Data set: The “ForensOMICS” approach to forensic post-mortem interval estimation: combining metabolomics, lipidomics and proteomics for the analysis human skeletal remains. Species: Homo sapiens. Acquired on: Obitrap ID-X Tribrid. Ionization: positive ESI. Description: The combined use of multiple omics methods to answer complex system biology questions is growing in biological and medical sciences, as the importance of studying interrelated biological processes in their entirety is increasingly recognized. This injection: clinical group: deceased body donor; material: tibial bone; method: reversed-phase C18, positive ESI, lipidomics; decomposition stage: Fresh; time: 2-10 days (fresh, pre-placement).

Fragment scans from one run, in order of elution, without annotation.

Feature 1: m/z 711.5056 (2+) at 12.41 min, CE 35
	133.086;87
	173.460;100
	177.112;49
	221.138;31
	251.665;10
	309.191;11
	357.337;14
	703.491;12
	916.566;9
	1141.822;10

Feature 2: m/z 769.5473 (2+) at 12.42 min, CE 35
	133.086;100
	173.453;12
	173.463;53
	177.112;44
	199.125;10
	221.138;25
	243.152;10
	341.341;12
	385.370;10
	769.542;13

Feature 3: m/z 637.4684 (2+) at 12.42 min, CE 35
	117.091;14
	133.086;100
	173.453;9
	173.463;54
	177.112;47
	221.138;20
	341.342;12
	784.486;13
	828.519;9
	992.755;9

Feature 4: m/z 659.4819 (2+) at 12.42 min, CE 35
	117.091;10
	133.086;89
	173.460;100
	175.097;8
	177.112;43
	221.139;16
	341.341;8
	385.365;8
	893.241;8
	1036.771;9

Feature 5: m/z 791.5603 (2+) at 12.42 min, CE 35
	133.086;78
	173.461;100
	177.112;46
	199.125;14
	221.138;25
	265.164;12
	341.342;16
	353.217;11
	783.551;16
	791.561;25

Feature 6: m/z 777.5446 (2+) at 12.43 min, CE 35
	133.086;100
	147.351;11
	147.362;20
	147.371;8
	161.117;9
	173.456;32
	177.112;51
	199.125;10
	221.139;13
	313.310;10

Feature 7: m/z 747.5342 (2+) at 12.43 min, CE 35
	133.086;88
	173.461;100
	177.112;41
	221.138;20
	283.995;8
	327.202;8
	341.342;9
	747.538;15
	961.601;10
	1301.944;8

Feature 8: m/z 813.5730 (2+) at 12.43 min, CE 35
	173.458;100
	173.467;17
	177.112;47
	199.125;12
	221.139;14
	341.342;18
	353.218;12
	385.370;16
	397.243;11
	813.574;28

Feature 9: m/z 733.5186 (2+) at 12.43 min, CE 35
	133.086;100
	134.089;12
	147.357;17
	173.456;31
	177.112;47
	199.125;16
	221.138;21
	725.507;15
	733.517;15
	1185.848;12

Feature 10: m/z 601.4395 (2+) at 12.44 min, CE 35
	117.091;14
	133.086;100
	147.358;32
	147.367;15
	173.460;72
	177.112;61
	221.138;26
	239.149;14
	415.254;22
	416.259;17

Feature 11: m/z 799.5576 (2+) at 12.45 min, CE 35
	133.086;100
	173.454;41
	173.464;73
	177.112;48
	221.139;22
	313.311;14
	525.480;27
	526.486;13
	799.555;25
	927.642;13

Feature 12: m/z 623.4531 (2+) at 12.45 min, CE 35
	117.091;9
	133.086;68
	173.460;100
	177.112;33
	221.138;13
	243.151;7
	313.309;8
	353.216;9
	829.525;8
	1009.745;9

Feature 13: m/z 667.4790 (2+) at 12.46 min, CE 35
	133.086;100
	173.454;45
	173.464;66
	177.112;47
	196.798;13
	199.125;13
	221.139;29
	393.691;11
	828.515;12
	1052.770;13

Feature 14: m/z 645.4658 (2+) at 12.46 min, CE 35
	117.091;11
	133.086;98
	173.458;100
	177.112;43
	221.138;31
	229.652;10
	313.310;12
	319.764;10
	357.337;17
	1053.770;10

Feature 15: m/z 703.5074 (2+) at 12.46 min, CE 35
	133.086;100
	173.462;68
	177.112;55
	221.138;30
	248.862;10
	265.164;11
	341.341;11
	385.369;14
	1004.618;10
	1172.269;9

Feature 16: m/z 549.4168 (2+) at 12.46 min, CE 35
	133.086;73
	147.352;47
	147.362;32
	147.373;20
	173.459;100
	177.112;69
	221.139;54
	406.249;20
	635.384;23
	860.793;16

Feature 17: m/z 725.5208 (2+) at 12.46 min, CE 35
	133.086;100
	173.454;20
	173.464;38
	177.112;46
	199.125;13
	221.138;25
	341.342;18
	725.520;15
	916.574;10
	1124.820;10

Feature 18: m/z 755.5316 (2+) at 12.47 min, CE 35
	133.086;100
	173.455;26
	173.465;23
	177.112;50
	199.125;10
	221.138;28
	309.191;11
	313.311;11
	357.336;13
	755.530;19

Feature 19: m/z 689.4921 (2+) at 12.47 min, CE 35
	131.070;10
	133.086;100
	134.089;17
	173.460;72
	177.112;44
	221.138;14
	313.310;13
	357.337;10
	681.480;12
	1097.790;10

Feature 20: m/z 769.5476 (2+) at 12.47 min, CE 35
	133.086;100
	173.462;52
	177.112;57
	199.125;12
	221.138;30
	309.191;10
	341.341;15
	761.536;13
	769.546;14
	1213.869;11

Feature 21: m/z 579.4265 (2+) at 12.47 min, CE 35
	133.086;87
	173.453;23
	173.463;100
	177.112;54
	199.125;14
	221.138;16
	265.164;11
	313.310;10
	353.215;9
	635.385;9

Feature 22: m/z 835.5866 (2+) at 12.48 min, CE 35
	173.458;100
	177.112;42
	199.125;10
	221.138;22
	309.190;9
	341.341;22
	537.488;15
	563.501;9
	828.074;9
	1225.745;8

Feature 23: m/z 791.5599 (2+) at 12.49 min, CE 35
	133.086;100
	173.461;20
	175.096;11
	177.112;52
	199.125;15
	221.138;36
	341.342;19
	385.369;14
	783.546;11
	791.571;19

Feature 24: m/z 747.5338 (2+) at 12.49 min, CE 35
	133.086;100
	134.089;9
	173.459;56
	175.097;9
	177.112;46
	221.138;21
	229.652;10
	341.342;12
	353.218;10
	385.369;10

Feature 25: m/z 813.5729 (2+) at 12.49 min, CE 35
	173.456;100
	173.466;44
	177.112;75
	199.125;25
	221.138;49
	341.342;23
	385.367;21
	679.421;23
	805.564;26
	813.571;35

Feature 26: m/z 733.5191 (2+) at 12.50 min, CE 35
	131.070;11
	133.086;100
	173.459;100
	177.112;52
	221.138;25
	309.190;11
	313.310;18
	733.523;19
	1096.791;10
	1141.821;9

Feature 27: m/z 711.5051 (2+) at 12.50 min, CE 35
	133.086;100
	134.089;14
	173.454;37
	173.464;60
	177.112;52
	199.125;15
	221.138;15
	265.165;11
	313.310;12
	357.337;15

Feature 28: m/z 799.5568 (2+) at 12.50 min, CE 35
	133.086;100
	173.460;89
	177.112;50
	221.138;12
	251.665;12
	313.311;13
	357.336;12
	763.549;11
	799.557;19
	1257.300;10

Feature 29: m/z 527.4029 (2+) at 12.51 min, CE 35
	133.086;100
	173.454;15
	173.463;45
	177.112;51
	221.138;24
	327.201;20
	328.205;16
	384.235;15
	510.408;26
	635.386;12

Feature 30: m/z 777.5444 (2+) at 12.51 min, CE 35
	133.086;63
	173.457;100
	173.467;23
	177.112;34
	190.571;11
	314.313;12
	357.337;11
	927.142;11
	966.685;11
	1101.265;12

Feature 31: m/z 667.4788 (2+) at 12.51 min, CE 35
	133.086;100
	147.348;16
	147.358;35
	147.369;15
	147.378;14
	173.458;69
	173.467;16
	177.112;61
	221.138;35
	659.467;18

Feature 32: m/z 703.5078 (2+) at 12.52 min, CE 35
	133.086;100
	173.454;27
	173.464;58
	177.112;41
	221.138;26
	341.341;11
	353.216;11
	784.482;10
	800.593;10
	1332.370;10

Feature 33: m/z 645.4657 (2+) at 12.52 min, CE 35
	117.091;12
	133.086;100
	173.458;80
	177.112;48
	221.138;35
	265.165;11
	357.337;12
	397.244;14
	784.488;13
	1008.743;15

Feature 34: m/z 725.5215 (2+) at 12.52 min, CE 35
	133.086;100
	147.354;19
	147.363;11
	173.463;38
	177.112;58
	199.125;13
	221.138;26
	341.343;13
	725.518;12
	1048.644;10

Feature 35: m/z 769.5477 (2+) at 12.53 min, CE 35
	133.086;100
	134.089;13
	173.456;18
	173.465;11
	177.112;53
	199.125;13
	221.138;23
	283.175;10
	341.342;14
	762.036;12

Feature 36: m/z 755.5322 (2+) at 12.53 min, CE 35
	133.086;100
	173.457;34
	173.466;9
	177.112;49
	199.125;10
	221.138;25
	313.310;16
	357.337;12
	747.519;9
	755.531;11

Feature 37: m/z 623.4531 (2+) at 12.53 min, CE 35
	117.091;17
	133.086;100
	173.460;20
	177.112;50
	221.138;28
	265.164;9
	313.310;14
	353.217;9
	357.337;10
	784.490;10

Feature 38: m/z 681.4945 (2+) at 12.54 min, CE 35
	133.086;100
	173.453;34
	173.463;95
	177.112;46
	221.138;40
	243.152;19
	353.218;16
	608.395;15
	664.455;21
	784.491;22

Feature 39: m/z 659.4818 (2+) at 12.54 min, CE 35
	117.091;11
	131.070;9
	133.086;100
	173.456;44
	173.466;16
	177.112;37
	199.126;12
	221.138;22
	341.342;16
	651.468;9

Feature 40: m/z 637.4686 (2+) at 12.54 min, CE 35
	117.091;13
	133.086;100
	173.457;65
	173.466;14
	177.112;48
	221.138;39
	265.165;14
	459.105;11
	1036.770;15
	1080.796;13

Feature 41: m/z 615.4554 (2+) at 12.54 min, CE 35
	117.091;14
	133.086;100
	147.357;26
	147.366;13
	173.462;45
	177.112;43
	221.138;34
	598.461;12
	740.464;12
	992.737;13

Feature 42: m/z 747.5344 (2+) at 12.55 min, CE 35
	133.086;100
	173.462;77
	177.112;59
	199.125;11
	221.138;25
	341.341;13
	353.217;10
	385.369;12
	747.534;15
	1256.899;10

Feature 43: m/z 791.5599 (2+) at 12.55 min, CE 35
	133.086;100
	147.361;18
	173.455;12
	173.464;20
	177.112;42
	221.138;23
	309.190;10
	341.342;11
	791.566;17
	1048.641;10

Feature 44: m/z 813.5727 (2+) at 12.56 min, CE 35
	173.453;17
	173.462;100
	175.097;14
	177.112;61
	221.138;42
	309.191;15
	341.342;19
	385.369;15
	805.560;14
	813.568;19

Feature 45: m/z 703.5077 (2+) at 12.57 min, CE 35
	133.086;100
	173.453;13
	173.462;73
	177.112;45
	199.125;13
	221.139;19
	341.342;15
	695.500;11
	1004.617;11
	1169.856;11

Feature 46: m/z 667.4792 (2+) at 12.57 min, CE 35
	133.086;100
	173.458;74
	173.467;15
	177.112;44
	199.125;26
	221.138;27
	229.651;11
	313.312;15
	667.479;12
	1097.790;16

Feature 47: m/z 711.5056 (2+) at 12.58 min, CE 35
	133.086;100
	173.455;32
	173.464;33
	177.112;48
	178.116;9
	199.125;15
	221.138;18
	251.665;10
	313.310;19
	703.494;10

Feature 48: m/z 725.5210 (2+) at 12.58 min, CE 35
	133.086;100
	173.456;39
	173.465;20
	177.112;40
	199.125;11
	221.138;25
	341.340;10
	717.507;13
	725.523;15
	1168.860;11

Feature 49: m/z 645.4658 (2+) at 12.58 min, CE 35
	117.091;10
	133.086;100
	147.353;15
	147.363;10
	173.463;28
	177.112;48
	221.138;27
	309.191;11
	313.312;12
	964.718;10

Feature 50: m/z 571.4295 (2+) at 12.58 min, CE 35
	117.091;15
	133.086;100
	173.460;69
	177.112;49
	199.125;16
	221.138;27
	265.165;10
	428.262;10
	635.387;13
	652.411;10

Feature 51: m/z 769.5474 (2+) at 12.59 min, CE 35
	133.086;100
	173.460;93
	177.112;58
	199.125;14
	221.138;26
	309.189;11
	341.342;10
	761.029;11
	769.541;13
	1004.618;10

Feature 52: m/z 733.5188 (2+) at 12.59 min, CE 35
	133.086;100
	134.089;8
	173.461;66
	177.112;53
	199.125;8
	221.138;24
	309.190;11
	313.310;23
	353.217;8
	725.508;16

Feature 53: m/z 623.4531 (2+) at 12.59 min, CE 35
	117.091;15
	133.086;100
	147.351;11
	147.362;12
	173.461;31
	177.112;45
	199.125;16
	221.138;24
	309.190;10
	313.310;12

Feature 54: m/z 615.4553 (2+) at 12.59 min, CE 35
	117.091;13
	133.086;100
	173.454;23
	173.464;33
	177.112;47
	221.138;25
	309.191;9
	341.341;10
	353.218;9
	696.438;14

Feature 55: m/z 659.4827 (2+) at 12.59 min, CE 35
	117.091;16
	133.086;100
	173.459;63
	177.112;57
	199.125;15
	221.138;40
	265.164;16
	341.342;18
	651.467;13
	872.538;14

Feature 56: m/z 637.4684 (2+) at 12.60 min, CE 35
	117.091;12
	133.086;100
	134.089;12
	173.458;84
	177.112;51
	199.126;12
	221.138;23
	767.464;12
	811.491;12
	872.538;12

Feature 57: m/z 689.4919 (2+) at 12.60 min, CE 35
	133.086;100
	173.460;42
	177.112;44
	199.125;11
	221.138;23
	283.175;7
	309.191;10
	313.310;15
	353.217;9
	680.981;10

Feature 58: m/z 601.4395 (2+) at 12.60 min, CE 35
	117.091;12
	133.086;100
	147.353;13
	173.454;14
	173.464;24
	177.112;39
	199.125;13
	221.138;16
	283.175;14
	313.311;13

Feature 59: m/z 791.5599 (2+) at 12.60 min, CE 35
	133.086;100
	173.461;61
	177.112;40
	199.125;11
	221.138;20
	243.151;9
	341.341;13
	355.792;8
	385.369;9
	783.548;12

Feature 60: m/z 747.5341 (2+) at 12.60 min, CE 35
	131.070;9
	133.086;100
	173.454;15
	173.464;31
	177.112;44
	221.138;22
	265.164;10
	341.342;10
	739.521;12
	1004.621;9

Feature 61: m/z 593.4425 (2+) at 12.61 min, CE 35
	117.091;11
	133.086;100
	173.454;21
	173.463;58
	177.112;41
	221.138;19
	341.342;9
	740.461;10
	784.495;9
	948.719;11

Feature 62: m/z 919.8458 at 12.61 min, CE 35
	110.105;60
	138.106;67
	231.019;81
	317.893;88
	481.495;100
	705.598;95

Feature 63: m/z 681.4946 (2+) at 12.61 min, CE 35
	133.086;73
	173.461;100
	177.112;35
	199.125;8
	221.138;21
	265.166;7
	309.190;10
	664.460;8
	855.515;8
	922.143;8

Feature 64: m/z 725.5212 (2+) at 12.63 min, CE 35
	133.086;100
	173.459;78
	177.112;36
	199.125;10
	221.138;15
	265.165;9
	341.342;12
	353.217;12
	725.519;15
	1212.868;10

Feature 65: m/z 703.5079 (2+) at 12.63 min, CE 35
	133.086;100
	147.355;15
	173.459;39
	177.112;62
	221.138;35
	265.165;11
	342.345;11
	353.217;15
	385.367;12
	916.569;11

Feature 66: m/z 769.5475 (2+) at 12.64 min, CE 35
	133.086;100
	173.454;53
	173.465;66
	177.112;53
	221.138;24
	341.341;17
	385.367;13
	761.536;16
	769.544;15
	1004.613;13

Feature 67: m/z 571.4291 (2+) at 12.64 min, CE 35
	133.086;100
	173.460;83
	177.112;38
	199.125;11
	221.138;25
	341.342;12
	554.434;12
	679.412;11
	696.436;20
	723.432;11

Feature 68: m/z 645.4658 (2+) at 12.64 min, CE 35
	117.091;16
	133.086;100
	173.460;83
	177.112;46
	199.125;12
	221.138;20
	309.191;10
	313.310;15
	960.598;10
	1052.765;10

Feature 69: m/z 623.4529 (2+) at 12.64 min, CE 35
	117.091;12
	133.086;100
	173.456;71
	173.466;26
	177.112;46
	199.125;18
	221.138;26
	740.461;13
	767.459;12
	784.486;12

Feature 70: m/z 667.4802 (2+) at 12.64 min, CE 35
	133.086;100
	134.089;11
	147.352;15
	147.362;20
	173.460;51
	177.112;54
	199.125;14
	221.138;34
	313.310;18
	872.539;11

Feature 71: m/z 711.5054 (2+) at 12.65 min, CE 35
	133.086;100
	173.461;89
	177.112;59
	221.138;31
	283.174;12
	309.192;11
	313.310;17
	357.337;14
	711.508;19
	916.569;12

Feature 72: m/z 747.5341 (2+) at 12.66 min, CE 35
	133.086;100
	173.454;19
	173.464;34
	177.112;39
	199.125;14
	221.139;17
	341.341;16
	385.368;11
	739.521;12
	747.540;14

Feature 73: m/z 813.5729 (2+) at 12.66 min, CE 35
	173.454;56
	173.464;97
	177.112;100
	221.138;42
	251.665;18
	341.342;32
	385.369;19
	813.570;62
	1301.919;17
	1389.968;19

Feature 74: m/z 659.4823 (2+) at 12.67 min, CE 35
	117.091;18
	131.070;15
	133.086;100
	173.462;68
	177.112;54
	199.125;14
	221.138;28
	229.652;13
	341.342;15
	385.369;13

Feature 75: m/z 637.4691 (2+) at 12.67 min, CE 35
	117.091;12
	133.086;100
	134.089;11
	173.458;62
	177.112;39
	199.125;10
	221.138;25
	243.151;9
	341.342;16
	784.489;10

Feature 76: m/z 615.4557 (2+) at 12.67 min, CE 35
	133.086;100
	173.455;36
	173.465;31
	177.112;37
	199.125;15
	221.138;18
	265.164;11
	341.341;12
	679.412;10
	784.489;10

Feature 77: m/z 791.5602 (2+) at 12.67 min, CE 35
	133.086;100
	147.361;17
	173.458;38
	177.112;56
	221.138;24
	341.343;15
	385.367;12
	783.547;20
	791.571;20
	1136.703;12

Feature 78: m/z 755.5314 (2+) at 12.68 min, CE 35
	131.070;10
	133.086;100
	173.456;46
	173.465;24
	177.112;49
	199.126;9
	221.138;26
	313.310;15
	747.019;10
	1048.641;9

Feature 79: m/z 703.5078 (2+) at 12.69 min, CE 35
	133.086;100
	173.453;12
	173.463;36
	177.112;49
	221.138;24
	243.151;10
	341.341;14
	385.368;12
	703.515;10
	872.540;13

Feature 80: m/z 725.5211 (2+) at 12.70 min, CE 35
	133.086;100
	155.099;14
	173.460;69
	177.112;48
	199.125;11
	221.138;21
	265.164;11
	341.341;13
	385.369;12
	1256.901;13

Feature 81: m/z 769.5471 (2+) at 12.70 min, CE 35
	133.086;100
	173.457;33
	177.112;52
	199.125;14
	221.139;28
	309.191;12
	341.342;16
	385.369;14
	761.535;16
	769.545;17

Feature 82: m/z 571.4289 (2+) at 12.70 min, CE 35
	117.091;11
	133.086;100
	173.463;42
	177.112;69
	199.125;14
	221.138;31
	372.232;15
	554.433;15
	562.915;13
	635.384;11

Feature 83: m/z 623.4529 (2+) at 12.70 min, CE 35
	117.091;13
	133.086;100
	173.457;55
	173.466;11
	177.112;55
	199.125;14
	221.138;23
	313.311;16
	872.539;10
	916.565;11

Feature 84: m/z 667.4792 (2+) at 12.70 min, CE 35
	133.086;100
	147.360;17
	173.457;36
	173.467;10
	177.112;54
	199.125;25
	221.138;37
	309.191;12
	313.311;15
	872.547;9

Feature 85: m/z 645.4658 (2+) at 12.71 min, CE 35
	117.091;12
	133.086;100
	173.456;57
	173.466;27
	177.112;63
	221.138;19
	251.664;10
	313.310;14
	357.337;10
	1140.808;8

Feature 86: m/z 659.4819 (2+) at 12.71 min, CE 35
	117.091;13
	133.086;100
	173.455;26
	173.464;41
	177.112;50
	199.125;13
	221.138;21
	341.341;12
	650.968;10
	651.470;10

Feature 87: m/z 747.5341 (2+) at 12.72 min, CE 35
	133.086;100
	173.461;58
	177.112;50
	199.125;13
	221.139;22
	265.165;12
	341.341;13
	385.369;13
	739.522;14
	747.540;25

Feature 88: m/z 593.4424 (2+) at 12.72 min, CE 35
	117.091;14
	131.070;14
	133.086;100
	173.462;74
	177.112;57
	199.125;14
	221.139;23
	341.343;15
	450.274;11
	635.383;12

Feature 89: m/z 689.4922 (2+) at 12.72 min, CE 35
	133.086;100
	173.456;41
	173.465;23
	177.112;56
	221.138;30
	309.191;12
	313.310;16
	681.481;13
	1141.823;15
	1229.881;13

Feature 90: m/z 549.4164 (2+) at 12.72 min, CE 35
	133.086;100
	147.355;33
	147.365;18
	173.461;73
	177.112;48
	221.139;22
	265.166;16
	341.342;18
	385.369;18
	547.332;17

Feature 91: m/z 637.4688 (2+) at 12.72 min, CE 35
	133.086;100
	173.462;74
	177.112;58
	221.138;27
	309.191;15
	353.219;13
	397.244;14
	784.493;11
	828.517;13
	872.537;11

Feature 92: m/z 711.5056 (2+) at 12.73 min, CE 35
	133.086;100
	173.458;50
	173.467;9
	177.112;38
	199.125;12
	221.138;25
	313.310;12
	353.218;9
	1141.815;10
	1228.865;9

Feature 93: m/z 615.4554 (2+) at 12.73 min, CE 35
	117.091;12
	133.086;100
	173.455;33
	173.465;34
	177.112;37
	199.125;18
	221.138;21
	243.151;14
	341.342;10
	992.747;8

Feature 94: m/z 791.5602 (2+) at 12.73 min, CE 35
	133.086;100
	173.462;75
	177.112;55
	199.125;13
	221.138;36
	309.191;15
	341.342;21
	353.218;12
	397.244;11
	791.565;28

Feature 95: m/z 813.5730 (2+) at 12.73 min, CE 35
	147.355;43
	147.365;26
	173.458;100
	177.112;93
	221.138;50
	353.217;22
	385.368;36
	805.567;24
	813.570;27
	1345.957;20

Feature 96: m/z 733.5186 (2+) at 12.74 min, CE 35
	133.086;100
	173.456;25
	173.466;10
	177.112;44
	199.125;9
	221.138;26
	243.152;10
	309.191;9
	313.310;15
	357.337;12

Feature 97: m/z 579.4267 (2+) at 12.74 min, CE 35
	117.091;15
	131.070;11
	133.086;100
	173.463;42
	177.112;52
	221.138;30
	243.152;10
	265.164;10
	313.310;16
	591.358;11

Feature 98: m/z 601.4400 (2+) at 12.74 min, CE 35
	117.091;14
	131.070;8
	133.086;100
	173.458;45
	177.112;47
	199.126;16
	221.138;26
	313.310;13
	353.217;9
	357.337;11

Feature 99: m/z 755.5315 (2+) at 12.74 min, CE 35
	133.086;100
	147.356;13
	173.461;28
	177.112;43
	221.138;30
	313.310;14
	353.218;14
	357.337;14
	747.520;13
	755.531;23

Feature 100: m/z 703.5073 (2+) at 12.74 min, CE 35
	133.086;57
	173.461;100
	177.112;40
	199.125;12
	221.138;14
	337.173;8
	449.979;9
	650.754;9
	960.593;11
	1354.969;9

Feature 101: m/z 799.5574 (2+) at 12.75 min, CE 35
	133.086;100
	173.455;84
	173.465;80
	177.112;34
	221.138;21
	313.309;18
	476.570;13
	799.554;22
	812.772;14
	1141.816;19

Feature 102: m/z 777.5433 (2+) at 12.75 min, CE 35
	133.086;93
	173.454;42
	173.463;100
	177.112;55
	221.138;20
	313.310;12
	358.339;13
	429.626;12
	769.529;18
	1012.091;12

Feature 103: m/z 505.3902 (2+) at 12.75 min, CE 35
	133.086;100
	147.359;16
	173.457;27
	177.112;51
	199.125;20
	221.138;31
	362.222;25
	362.724;13
	503.307;14
	608.382;12

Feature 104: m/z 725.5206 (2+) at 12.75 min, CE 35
	131.070;10
	133.086;100
	173.455;36
	173.465;37
	177.112;48
	221.138;20
	341.341;16
	725.519;10
	872.543;10
	916.566;10

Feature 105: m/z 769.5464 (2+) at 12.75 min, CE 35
	133.086;100
	173.456;51
	173.465;26
	177.112;41
	199.125;13
	221.138;26
	309.191;11
	341.342;11
	769.541;11
	1004.621;10

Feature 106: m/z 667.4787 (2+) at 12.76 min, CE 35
	133.086;100
	173.459;83
	177.112;46
	199.125;12
	221.138;19
	251.664;14
	313.310;18
	667.480;11
	964.714;12
	1140.816;13

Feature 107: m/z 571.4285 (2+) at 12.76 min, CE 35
	117.091;14
	133.086;100
	147.355;23
	147.365;13
	173.461;46
	177.112;45
	199.125;16
	221.138;38
	372.231;13
	428.262;14

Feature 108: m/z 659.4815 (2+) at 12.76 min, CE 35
	117.091;14
	133.086;99
	173.462;100
	177.112;54
	221.138;22
	341.343;8
	397.243;9
	524.827;12
	650.969;9
	1081.804;11

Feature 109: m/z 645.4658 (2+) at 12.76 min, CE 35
	117.091;9
	133.086;100
	173.454;28
	173.463;76
	177.112;49
	199.125;14
	221.138;34
	313.310;15
	637.453;10
	828.517;11

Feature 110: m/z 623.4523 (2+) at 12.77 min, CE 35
	117.091;19
	133.086;100
	147.361;28
	173.459;65
	177.112;62
	221.138;33
	265.164;18
	313.310;15
	614.939;15
	740.464;15

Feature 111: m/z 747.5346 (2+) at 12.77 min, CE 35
	133.086;100
	173.461;55
	175.096;9
	177.112;52
	199.125;14
	221.138;23
	283.175;10
	341.341;12
	747.536;10
	960.593;9

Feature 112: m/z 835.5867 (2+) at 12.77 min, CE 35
	173.456;44
	173.465;19
	177.112;38
	221.138;20
	537.488;59
	549.487;20
	551.503;22
	563.503;100
	577.519;46
	591.535;15

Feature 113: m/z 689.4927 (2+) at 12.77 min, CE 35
	133.086;100
	134.089;16
	173.454;28
	173.464;58
	177.112;39
	221.138;24
	309.192;13
	313.310;20
	314.314;12
	1141.821;16

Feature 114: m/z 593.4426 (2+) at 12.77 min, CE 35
	133.086;100
	134.089;11
	147.364;12
	173.462;28
	177.112;47
	178.116;10
	199.125;13
	221.138;31
	221.640;11
	905.694;10

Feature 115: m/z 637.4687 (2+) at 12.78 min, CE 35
	117.091;18
	133.086;100
	173.459;95
	177.112;35
	199.125;13
	221.138;14
	243.151;13
	251.664;12
	525.367;11
	640.988;10

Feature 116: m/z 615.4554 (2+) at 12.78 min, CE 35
	117.091;14
	133.086;100
	173.460;73
	177.112;47
	199.125;14
	221.139;25
	265.165;14
	341.342;25
	653.413;11
	993.749;12

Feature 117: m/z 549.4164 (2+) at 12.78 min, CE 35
	117.091;13
	133.086;100
	173.459;99
	177.112;47
	221.138;29
	341.342;9
	353.217;11
	406.250;18
	591.353;10
	635.382;10

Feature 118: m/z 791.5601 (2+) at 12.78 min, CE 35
	133.086;100
	147.345;18
	147.355;33
	147.365;24
	173.455;37
	173.464;45
	177.112;38
	221.138;25
	341.341;18
	783.550;20
